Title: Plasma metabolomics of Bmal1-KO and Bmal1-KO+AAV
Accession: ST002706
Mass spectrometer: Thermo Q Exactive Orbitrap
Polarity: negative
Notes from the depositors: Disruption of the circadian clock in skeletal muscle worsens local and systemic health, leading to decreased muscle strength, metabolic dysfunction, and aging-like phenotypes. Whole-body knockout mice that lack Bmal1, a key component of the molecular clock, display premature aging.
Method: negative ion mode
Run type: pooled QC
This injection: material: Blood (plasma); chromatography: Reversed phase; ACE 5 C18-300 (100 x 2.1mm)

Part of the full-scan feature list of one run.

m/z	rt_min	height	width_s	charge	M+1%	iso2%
212.020	0.74	6.7e4	2	-	-	-
226.036	0.74	6.5e4	1	-	-	-
163.991	0.74	6.2e4	1	-	-	-
175.019	0.74	5.3e4	2	-	-	-
370.868	0.74	4.7e4	2	-	-	-
223.065	0.74	2.7e4	2	-	-	-
85.982	0.75	1.1e5	1	-	-	-
210.931	0.75	1.0e5	1	-	-	-
231.062	0.75	9.2e4	1	-	-	-
144.941	0.75	9.1e4	1	-	-	-
217.086	0.75	8.2e4	1	-	-	-
170.871	0.75	7.7e4	1	-	-	-
180.899	0.75	7.4e4	1	-	-	-
198.044	0.75	7.0e4	1	-	-	-
128.968	0.75	7.0e4	1	-	-	-
188.907	0.75	6.6e4	1	-	-	-
197.902	0.75	6.4e4	1	-	-	-
180.981	0.75	6.2e4	1	-	-	-
198.034	0.75	5.1e4	1	-	-	-
87.979	0.75	4.7e4	1	-	-	-
172.868	0.75	4.6e4	1	-	-	-
130.965	0.75	3.9e4	1	-	-	-
267.847	0.75	3.8e4	1	-	-	-
232.036	0.75	3.7e4	1	-	-	-
225.897	0.75	3.7e4	1	-	-	-
229.874	0.75	3.6e4	1	-	-	-
430.835	0.75	3.4e4	2	-	-	-
628.746	0.75	3.3e4	2	-	-	-
233.980	0.75	3.1e4	1	-	-	-
232.924	0.75	3.0e4	1	-	-	-
233.059	0.75	2.9e4	1	-	-	-
214.088	0.75	2.3e4	1	-	-	-
219.845	0.75	1.1e5	2	-	-	-
285.026	0.75	1.0e5	1	-	-	-
221.842	0.75	7.5e4	2	-	-	-
273.047	0.75	7.3e4	1	-	-	-
218.005	0.75	6.8e4	1	-	-	-
246.881	0.75	5.2e4	1	-	-	-
265.850	0.75	4.7e4	2	-	-	-
424.855	0.75	4.7e4	1	-	-	-
188.923	0.75	4.6e4	1	-	-	-
275.045	0.75	4.4e4	1	-	-	-
257.073	0.75	4.0e4	1	-	-	-
186.926	0.75	3.9e4	1	-	-	-
222.008	0.75	3.9e4	1	-	-	-
508.812	0.75	3.8e4	2	-	-	-
287.024	0.75	3.6e4	1	-	-	-
126.881	0.75	3.5e4	1	-	-	-
550.768	0.75	3.4e4	2	-	-	-
344.967	0.75	3.3e4	1	-	-	-
762.707	0.75	2.8e4	1	-	-	-
169.985	0.75	2.4e4	1	-	-	-
75.953	0.75	1.4e5	2	-	-	-
77.950	0.75	1.2e5	2	-	-	-
122.933	0.75	1.1e5	1	-	-	-
138.907	0.75	9.3e4	1	-	-	-
236.853	0.75	9.2e4	1	-	-	-
182.020	0.75	8.6e4	1	-	-	-
223.950	0.75	8.4e4	1	-	-	-
237.981	0.75	8.2e4	1	-	-	-
218.930	0.75	7.8e4	1	-	-	-
228.861	0.75	7.6e4	1	-	-	-
246.926	0.75	7.1e4	1	-	-	-
151.984	0.75	6.8e4	2	-	-	-
119.935	0.75	5.9e4	1	-	-	-
239.978	0.75	5.8e4	1	-	-	-
225.947	0.75	5.5e4	1	-	-	-
178.894	0.75	5.0e4	1	-	-	-
298.118	0.75	4.8e4	1	-	-	-
298.916	0.75	4.4e4	2	-	-	-
348.875	0.75	4.3e4	1	-	-	-
352.082	0.75	4.2e4	1	-	-	-
204.054	0.75	4.2e4	1	-	-	-
309.069	0.75	3.9e4	1	-	-	-
130.973	0.75	3.9e4	1	-	-	-
820.677	0.75	3.7e4	2	-	-	-
198.097	0.75	3.3e4	1	-	-	-
179.022	0.75	3.2e4	2	-	-	-
301.000	0.75	3.1e4	1	-	-	-
370.040	0.75	2.9e4	1	-	-	-
247.054	0.75	2.7e4	1	-	-	-
182.938	0.75	2.5e4	1	-	-	-
288.910	0.75	2.5e4	1	-	-	-
148.955	0.75	2.4e4	2	-	-	-
132.868	0.76	1.3e5	2	-	-	-
325.042	0.76	1.1e5	1	-	-	-
134.865	0.76	1.1e5	2	-	-	-
346.877	0.76	1.0e5	2	-	-	-
263.053	0.76	1.0e5	1	-	-	-
138.954	0.76	1.0e5	2	-	-	-
356.121	0.76	9.8e4	1	-	-	-
255.030	0.76	9.7e4	2	-	-	-
319.097	0.76	9.4e4	2	-	-	-
130.957	0.76	8.6e4	2	-	-	-
266.083	0.76	6.8e4	2	-	-	-
341.016	0.76	6.2e4	2	-	-	-
230.857	0.76	6.1e4	1	-	-	-
197.993	0.76	5.7e4	2	-	-	-
372.095	0.76	5.4e4	1	-	-	-
154.928	0.76	5.4e4	2	-	-	-
271.003	0.76	5.1e4	2	-	-	-
136.863	0.76	5.0e4	2	-	-	-
358.958	0.76	4.8e4	1	-	-	-
364.145	0.76	4.7e4	1	-	-	-
209.974	0.76	4.5e4	1	-	-	-
125.006	0.76	4.4e4	3	-	-	-
252.827	0.76	4.4e4	1	-	-	-
202.901	0.76	4.1e4	3	-	-	-
271.075	0.76	3.9e4	2	-	-	-
231.973	0.76	3.9e4	1	-	-	-
166.988	0.76	3.7e4	1	-	-	-
194.868	0.76	3.5e4	1	-	-	-
239.924	0.76	3.4e4	1	-	-	-
236.897	0.76	3.4e4	2	-	-	-
71.013	0.76	2.5e4	1	-	-	-
146.946	0.76	2.5e4	4	-	-	-
174.907	0.76	2.5e4	2	-	-	-
484.822	0.76	2.2e4	1	-	-	-
461.010	0.76	2.2e4	1	-	-	-
191.986	0.76	1.6e5	2	-	-	-
406.953	0.76	1.3e5	1	-	-	-
88.040	0.76	1.3e5	2	-	-	-
316.973	0.76	1.1e5	2	-	-	-
389.089	0.76	1.1e5	2	-	-	-
196.944	0.76	7.2e4	3	-	-	-
210.899	0.76	7.0e4	1	-	-	-
327.039	0.76	6.9e4	1	-	-	-
114.019	0.76	6.9e4	3	-	-	-
455.002	0.76	6.6e4	2	-	-	-
211.971	0.76	6.3e4	2	-	-	-
249.022	0.76	6.0e4	1	-	-	-
374.932	0.76	5.8e4	2	-	-	-
132.954	0.76	4.1e4	2	-	-	-
622.766	0.76	3.7e4	1	-	-	-
624.764	0.76	3.1e4	1	-	-	-
822.674	0.76	2.9e4	1	-	-	-
443.052	0.76	2.6e4	1	-	-	-
84.008	0.76	2.2e4	8	-	-	-
156.925	0.76	2.0e4	2	-	-	-
354.023	0.76	1.5e5	2	-	-	-
350.113	0.76	1.0e5	1	-	-	-
320.020	0.76	7.3e4	2	-	-	-
437.045	0.76	6.0e4	2	-	-	-
132.946	0.76	5.8e4	3	-	-	-
279.027	0.76	5.1e4	2	-	-	-
197.516	0.76	3.6e4	1	-	-	-
493.097	0.76	3.1e4	1	-	-	-
112.959	0.76	3.0e4	1	-	-	-
267.994	0.76	3.0e4	2	-	-	-
247.947	0.76	2.7e4	1	-	-	-
198.941	0.76	2.7e4	1	-	-	-
116.983	0.76	2.7e4	1	-	-	-
411.981	0.76	2.5e4	1	-	-	-
290.009	0.76	2.5e4	1	-	-	-
263.072	0.76	2.2e4	1	-	-	-
683.732	0.76	2.1e4	2	-	-	-
381.977	0.76	2.0e4	1	-	-	-
132.922	0.77	1.4e5	3	-	-	-
369.996	0.77	1.1e5	2	-	-	-
170.945	0.77	8.7e4	3	-	-	-
441.083	0.77	7.6e4	2	-	-	-
372.012	0.77	7.0e4	2	-	-	-
258.959	0.77	5.1e4	3	-	-	-
203.843	0.77	5.1e4	2	-	-	-
81.978	0.77	4.1e4	2	-	-	-
148.891	0.77	4.0e4	4	-	-	-
200.904	0.77	3.5e4	2	-	-	-
270.084	0.77	2.7e4	2	-	-	-
134.943	0.77	2.5e4	1	-	-	-
821.676	0.77	2.5e4	2	-	-	-
133.028	0.77	2.2e4	2	-	-	-
111.008	0.77	1.3e5	3	-	-	-
217.865	0.77	7.8e4	5	-	-	-
356.039	0.77	5.3e4	2	-	-	-
142.950	0.77	5.1e4	3	-	-	-
426.047	0.77	4.9e4	2	-	-	-
312.907	0.77	2.3e4	2	-	-	-
161.850	0.77	1.7e5	2	-	-	-
125.873	0.77	1.6e5	4	-	-	-
163.847	0.77	1.6e5	2	-	-	-
312.996	0.77	1.5e5	4	-	-	-
178.878	0.77	1.1e5	4	-	-	-
180.875	0.77	8.3e4	4	-	-	-
148.863	0.77	5.7e4	4	-	-	-
186.915	0.77	5.5e4	2	-	-	-
202.941	0.77	3.4e4	3	-	-	-
166.933	0.77	2.2e4	3	-	-	-
179.841	0.78	1.3e5	4	-	-	-
127.870	0.78	1.2e5	4	-	-	-
146.866	0.78	1.2e5	4	-	-	-
177.845	0.78	1.2e5	4	-	-	-
215.868	0.78	9.9e4	5	-	-	-
140.954	0.78	7.2e4	3	-	-	-
290.925	0.78	5.5e4	3	-	-	-
356.017	0.78	5.4e4	2	-	-	-
225.845	0.78	5.0e4	1	-	-	-
322.970	0.78	4.6e4	2	-	-	-
178.834	0.78	4.6e4	1	-	-	-
361.984	0.78	4.6e4	2	-	-	-
442.021	0.78	4.5e4	2	-	-	-
